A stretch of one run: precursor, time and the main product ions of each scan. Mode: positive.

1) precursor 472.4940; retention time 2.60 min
msms = {177.109: 19, 181.053: 11, 206.066: 10, 261.134: 31, 263.260: 13, 304.761: 11, 411.223: 18, 424.134: 10, 455.249: 100, 456.252: 45}

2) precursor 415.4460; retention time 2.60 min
msms = {109.905: 77, 177.012: 83, 195.110: 65, 205.225: 65, 221.139: 100, 243.791: 68, 263.056: 64, 267.096: 78, 287.096: 73, 372.223: 67}

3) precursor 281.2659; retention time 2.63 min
msms = {125.040: 74, 131.001: 76, 137.134: 88, 219.021: 76, 219.215: 96, 223.098: 84, 225.123: 93, 245.949: 76, 251.080: 100, 279.172: 74}

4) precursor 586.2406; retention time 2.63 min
msms = {243.083: 80, 283.165: 83, 303.112: 75, 391.054: 80, 421.140: 80, 459.247: 100, 461.262: 93, 515.109: 75, 540.613: 75, 584.723: 92}

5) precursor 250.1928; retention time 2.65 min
msms = {121.034: 42, 131.001: 44, 131.980: 51, 132.101: 53, 146.081: 50, 171.009: 44, 176.031: 100, 191.123: 58, 216.036: 51, 231.098: 42}

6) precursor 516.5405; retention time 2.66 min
msms = {173.079: 6, 177.116: 6, 221.133: 6, 261.137: 6, 283.179: 6, 305.156: 9, 411.221: 9, 455.288: 6, 499.273: 100, 500.279: 32}

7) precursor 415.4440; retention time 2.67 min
msms = {124.995: 45, 133.087: 100, 176.092: 46, 207.076: 48, 229.076: 52, 295.074: 47, 295.132: 52, 329.154: 45, 400.177: 49, 413.477: 51}

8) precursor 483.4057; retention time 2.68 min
msms = {92.078: 23, 137.056: 33, 223.083: 24, 283.108: 24, 315.121: 33, 327.798: 23, 391.035: 33, 463.706: 23, 477.932: 25, 481.262: 100}

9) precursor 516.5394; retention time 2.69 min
msms = {177.108: 11, 305.159: 10, 366.343: 9, 404.683: 8, 411.220: 11, 455.235: 10, 456.247: 10, 461.249: 10, 499.270: 100, 500.273: 46}

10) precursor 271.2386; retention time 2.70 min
msms = {105.070: 61, 141.057: 64, 149.056: 59, 157.116: 100, 211.981: 59, 216.135: 73, 243.229: 72, 247.104: 61, 254.097: 64, 269.119: 65}

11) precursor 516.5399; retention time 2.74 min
msms = {195.122: 6, 211.024: 6, 213.104: 7, 271.112: 8, 288.187: 7, 459.284: 8, 492.048: 6, 499.275: 100, 500.281: 19, 501.288: 9}

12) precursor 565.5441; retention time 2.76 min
msms = {216.098: 23, 302.006: 24, 349.139: 25, 494.948: 31, 503.667: 26, 526.440: 33, 563.142: 43, 563.208: 100, 563.688: 23, 563.751: 25}

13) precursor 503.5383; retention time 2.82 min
msms = {111.092: 22, 124.085: 20, 133.086: 58, 177.111: 100, 221.139: 34, 239.089: 23, 265.161: 60, 453.218: 22, 489.505: 23, 501.241: 23}

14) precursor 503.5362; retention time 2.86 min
msms = {124.147: 43, 133.084: 100, 177.114: 64, 283.171: 40, 364.064: 40, 392.127: 40, 443.293: 43, 457.151: 43, 459.273: 50, 484.289: 59}

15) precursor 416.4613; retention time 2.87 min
msms = {147.048: 53, 173.058: 51, 185.160: 69, 213.164: 56, 239.088: 72, 242.120: 53, 321.872: 100, 338.686: 55, 389.723: 56, 398.092: 51}

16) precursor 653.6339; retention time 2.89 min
msms = {147.048: 97, 239.092: 78, 245.102: 79, 284.155: 81, 318.670: 98, 353.192: 84, 392.218: 84, 457.065: 79, 604.759: 100, 615.388: 98}

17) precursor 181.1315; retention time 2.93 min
msms = {97.978: 77, 116.009: 77, 117.070: 100, 123.006: 60, 125.058: 64, 137.020: 56, 163.074: 76, 164.112: 58, 168.066: 82, 177.103: 71}

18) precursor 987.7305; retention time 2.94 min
msms = {181.049: 13, 278.103: 12, 299.109: 12, 487.214: 11, 505.131: 100, 506.133: 47, 507.125: 16, 522.203: 11, 526.765: 12, 748.195: 12}

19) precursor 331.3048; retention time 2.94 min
msms = {99.045: 48, 186.922: 43, 188.126: 49, 189.097: 42, 201.006: 43, 277.062: 43, 279.189: 59, 287.125: 100, 311.095: 73, 316.680: 48}

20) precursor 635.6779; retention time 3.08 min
msms = {133.084: 23, 165.935: 26, 177.112: 27, 221.140: 69, 244.993: 26, 265.162: 30, 267.156: 100, 395.202: 25, 399.279: 25, 591.348: 36}

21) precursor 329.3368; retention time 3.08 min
msms = {122.072: 52, 123.046: 55, 123.085: 55, 149.062: 55, 166.092: 100, 188.104: 54, 228.126: 53, 252.174: 52, 293.129: 65, 327.170: 74}

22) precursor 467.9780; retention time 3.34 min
msms = {133.084: 66, 436.776: 75, 437.268: 60, 439.253: 100, 439.750: 45, 457.278: 41, 459.249: 66, 459.755: 42, 460.261: 39, 466.241: 38}

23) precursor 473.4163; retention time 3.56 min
msms = {102.065: 100, 133.084: 78, 165.128: 66, 173.077: 64, 187.107: 66, 397.207: 76, 408.103: 63, 416.260: 77, 439.205: 60, 471.910: 82}

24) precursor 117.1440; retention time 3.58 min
msms = {116.071: 37, 116.118: 40, 117.091: 100, 117.109: 52}

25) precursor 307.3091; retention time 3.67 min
msms = {99.038: 70, 105.069: 62, 107.047: 66, 131.047: 100, 144.061: 53, 190.124: 52, 191.116: 55, 254.150: 59, 282.143: 60, 305.211: 52}

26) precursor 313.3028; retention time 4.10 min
msms = {113.060: 9, 119.014: 8, 123.047: 8, 129.966: 10, 140.927: 10, 161.096: 8, 191.178: 9, 212.199: 100, 213.202: 15, 221.026: 10}

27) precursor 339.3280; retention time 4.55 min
msms = {182.096: 85, 184.167: 69, 225.153: 71, 245.073: 79, 255.047: 73, 263.002: 64, 296.163: 84, 307.146: 64, 337.198: 100, 337.233: 72}

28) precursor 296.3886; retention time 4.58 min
msms = {118.997: 57, 166.087: 71, 169.088: 59, 179.072: 54, 183.134: 59, 196.907: 57, 197.038: 55, 240.129: 53, 257.239: 100, 261.185: 54}

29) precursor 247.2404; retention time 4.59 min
msms = {109.097: 54, 111.015: 72, 142.058: 63, 192.070: 82, 216.103: 100, 217.040: 51, 228.100: 61, 230.224: 74, 234.254: 56, 245.135: 56}

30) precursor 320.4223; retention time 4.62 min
msms = {102.042: 34, 124.970: 46, 201.039: 47, 218.103: 50, 226.161: 37, 247.089: 52, 284.255: 39, 302.269: 100, 303.138: 49, 303.268: 74}

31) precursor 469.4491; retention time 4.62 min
msms = {97.103: 47, 109.072: 45, 137.059: 42, 144.062: 48, 189.065: 44, 192.183: 47, 261.089: 53, 441.146: 45, 450.283: 61, 467.255: 100}

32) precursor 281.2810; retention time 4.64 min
msms = {91.055: 79, 95.049: 62, 107.086: 59, 148.993: 59, 197.056: 63, 204.962: 60, 211.074: 100, 221.037: 60, 248.229: 69, 279.154: 64}

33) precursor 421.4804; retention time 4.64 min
msms = {107.055: 37, 180.997: 55, 191.024: 41, 201.087: 45, 243.080: 43, 268.164: 37, 297.074: 37, 338.191: 42, 375.204: 42, 419.243: 100}

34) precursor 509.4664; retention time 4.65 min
msms = {139.048: 57, 177.112: 100, 206.118: 63, 225.156: 60, 273.097: 64, 293.225: 63, 350.185: 65, 459.309: 63, 483.143: 57, 499.497: 66}

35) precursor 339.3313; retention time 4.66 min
msms = {108.091: 81, 136.089: 83, 209.151: 74, 231.137: 70, 247.114: 84, 261.117: 79, 262.121: 74, 263.003: 79, 275.156: 73, 337.201: 100}

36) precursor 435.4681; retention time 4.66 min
msms = {246.189: 55, 319.188: 57, 321.143: 71, 358.771: 57, 359.148: 55, 369.058: 52, 387.373: 71, 400.226: 54, 433.203: 63, 433.254: 100}

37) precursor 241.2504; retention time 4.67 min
msms = {105.031: 38, 139.072: 38, 168.052: 57, 173.998: 42, 189.095: 50, 207.102: 48, 226.181: 44, 228.097: 49, 239.090: 100, 239.122: 54}

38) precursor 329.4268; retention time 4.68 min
msms = {78.957: 65, 164.032: 64, 193.042: 68, 195.104: 100, 253.087: 61, 276.071: 78, 310.162: 65, 310.215: 62, 320.084: 61, 320.148: 64}

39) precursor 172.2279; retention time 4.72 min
msms = {111.080: 77, 122.088: 91, 129.038: 100, 133.102: 70, 138.055: 72, 139.826: 49, 139.986: 85, 140.948: 83, 156.139: 74, 168.140: 74}

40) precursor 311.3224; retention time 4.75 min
msms = {105.030: 73, 107.084: 69, 153.091: 85, 177.014: 73, 230.103: 86, 236.877: 69, 259.175: 100, 291.201: 88, 296.231: 69, 309.167: 81}

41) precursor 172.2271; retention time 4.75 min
msms = {128.108: 100, 131.100: 33, 132.002: 44, 136.958: 16, 170.042: 43}

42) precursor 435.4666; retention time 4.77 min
msms = {99.045: 97, 227.124: 79, 345.227: 69, 348.121: 72, 352.150: 78, 383.193: 67, 399.247: 98, 416.257: 100, 433.215: 81, 433.257: 100}

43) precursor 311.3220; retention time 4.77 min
msms = {131.000: 51, 174.143: 49, 220.108: 73, 267.152: 80, 268.154: 73, 277.081: 49, 288.156: 61, 293.088: 100, 309.136: 63, 309.164: 49}

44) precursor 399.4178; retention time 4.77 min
msms = {150.969: 100, 174.043: 88, 202.084: 88, 253.137: 71, 290.142: 71, 291.680: 81, 297.084: 81, 309.665: 78, 351.675: 75, 392.185: 93}

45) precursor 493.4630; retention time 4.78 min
msms = {142.961: 75, 144.075: 100, 176.002: 86, 289.736: 78, 305.153: 88, 316.815: 78, 402.160: 83, 455.361: 80, 474.036: 93, 491.296: 81}

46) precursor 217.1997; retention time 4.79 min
msms = {106.071: 60, 107.142: 70, 129.113: 67, 152.996: 62, 155.065: 65, 177.001: 67, 182.158: 75, 183.080: 100, 197.117: 68, 199.131: 68}

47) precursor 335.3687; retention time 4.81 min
msms = {135.118: 48, 186.179: 65, 195.133: 46, 211.209: 47, 229.082: 45, 241.065: 63, 245.003: 100, 245.076: 53, 291.029: 45, 315.227: 49}

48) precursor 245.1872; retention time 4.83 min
msms = {113.874: 48, 126.054: 45, 135.118: 48, 162.121: 46, 178.048: 45, 185.081: 48, 200.160: 45, 224.101: 46, 236.101: 46, 243.230: 100}

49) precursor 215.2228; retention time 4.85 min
msms = {105.057: 51, 126.051: 53, 174.997: 69, 175.076: 53, 176.089: 42, 184.016: 59, 197.075: 41, 199.077: 46, 209.083: 54, 213.139: 100}

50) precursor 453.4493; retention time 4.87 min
msms = {130.998: 38, 135.007: 45, 167.105: 45, 189.085: 39, 191.104: 36, 265.191: 41, 316.277: 36, 391.249: 36, 410.200: 38, 451.258: 100}

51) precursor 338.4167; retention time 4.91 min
msms = {110.015: 74, 210.105: 100, 221.149: 86, 248.082: 83, 270.941: 78, 273.186: 93, 283.085: 86, 305.172: 84, 311.089: 100, 336.203: 76}

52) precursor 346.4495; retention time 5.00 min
msms = {95.047: 50, 103.967: 41, 147.081: 44, 163.106: 48, 192.830: 41, 227.171: 39, 227.197: 100, 228.203: 44, 265.137: 40, 287.145: 51}

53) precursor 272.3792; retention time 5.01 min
msms = {97.099: 25, 179.107: 21, 192.962: 24, 224.232: 22, 229.215: 30, 233.050: 21, 236.243: 21, 239.818: 19, 254.247: 100, 255.252: 45}

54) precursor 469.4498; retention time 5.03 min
msms = {137.129: 59, 233.153: 64, 267.119: 73, 273.144: 76, 349.132: 67, 357.179: 60, 375.200: 59, 384.461: 84, 467.253: 100, 467.297: 91}

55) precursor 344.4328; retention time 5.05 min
msms = {163.070: 70, 223.056: 78, 234.041: 84, 241.009: 78, 241.240: 76, 266.115: 76, 285.205: 100, 297.939: 72, 299.153: 82, 300.134: 78}

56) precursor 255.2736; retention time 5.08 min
msms = {107.082: 22, 121.101: 21, 133.088: 21, 135.116: 23, 146.104: 25, 158.050: 23, 161.134: 24, 164.121: 22, 209.117: 100, 227.125: 30}

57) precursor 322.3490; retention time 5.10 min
msms = {108.951: 14, 140.036: 100, 142.039: 14, 167.109: 20, 206.197: 10, 219.100: 9, 261.014: 10, 275.136: 13, 278.208: 10, 320.255: 11}

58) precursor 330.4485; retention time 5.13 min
msms = {94.064: 21, 123.064: 19, 186.989: 25, 188.073: 22, 235.096: 19, 257.005: 21, 264.266: 27, 294.277: 100, 295.282: 22, 328.170: 21}

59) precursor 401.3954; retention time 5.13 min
msms = {99.038: 41, 117.088: 45, 134.107: 47, 157.121: 43, 215.095: 41, 246.124: 43, 259.121: 43, 350.137: 43, 399.247: 40, 399.273: 100}

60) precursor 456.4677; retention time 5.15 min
msms = {129.024: 46, 133.116: 42, 171.136: 100, 171.178: 39, 240.129: 62, 305.175: 53, 359.206: 48, 409.145: 47, 423.231: 73, 453.791: 41}

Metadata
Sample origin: Homo sapiens
Acquired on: maXis
Material: skin swab
Extract: ethanol-water (1:1)
Method: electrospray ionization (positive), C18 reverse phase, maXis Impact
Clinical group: healthy
Data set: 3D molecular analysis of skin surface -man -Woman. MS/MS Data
